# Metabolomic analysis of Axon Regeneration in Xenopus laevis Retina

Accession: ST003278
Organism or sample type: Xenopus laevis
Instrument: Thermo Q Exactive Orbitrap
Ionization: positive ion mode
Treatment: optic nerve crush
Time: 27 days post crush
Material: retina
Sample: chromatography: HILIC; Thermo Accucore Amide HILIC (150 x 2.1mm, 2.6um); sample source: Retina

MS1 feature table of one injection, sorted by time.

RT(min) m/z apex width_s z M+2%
3.50 792.588 1.1e5 7 - -
3.50 277.113 1.1e5 4 - -
3.50 746.568 1.1e5 7 - -
3.50 334.337 1.0e5 4 - -
3.50 132.102 1.0e5 4 - -
3.50 193.133 1.0e5 4 - -
3.66 167.154 1.4e5 6 - -
3.71 86.097 9.9e5 4 - -
3.71 102.091 5.0e5 4 - -
3.71 69.045 3.4e5 4 - -
3.73 284.327 1.2e5 10 - -
3.75 84.058 5.5e5 5 - -
3.78 97.076 4.2e5 7 - -
3.78 83.071 1.7e5 7 - -
3.78 272.257 1.2e5 23 - -
3.78 83.050 9.8e4 13 - -
3.80 834.598 1.2e6 9 1 18
3.80 758.567 1.2e6 6 1 -
3.80 734.568 1.1e6 6 1 14
3.80 256.299 1.1e6 24 - -
3.80 880.509 6.1e5 15 1 -
3.80 500.275 5.9e5 10 1 -
3.80 746.603 5.8e5 9 1 10
3.80 502.291 4.8e5 6 1 -
3.80 271.273 4.5e5 20 1 -
3.80 832.582 4.5e5 9 1 -
3.80 703.573 4.4e5 17 1 -
3.80 786.598 4.1e5 9 1 -
3.80 730.536 3.9e5 13 1 -
3.80 69.045 3.9e5 14 - -
3.80 780.551 3.9e5 9 1 -
3.80 804.551 3.8e5 9 - -
3.80 318.291 3.3e5 21 1 16
3.80 782.567 3.1e5 9 1 -
3.80 706.536 2.8e5 9 1 -
3.80 482.322 2.7e5 17 1 -
3.80 286.337 2.6e5 6 - -
3.80 480.307 2.5e5 15 1 -
3.80 836.540 2.3e5 21 1 76
3.80 84.508 2.3e5 9 - -
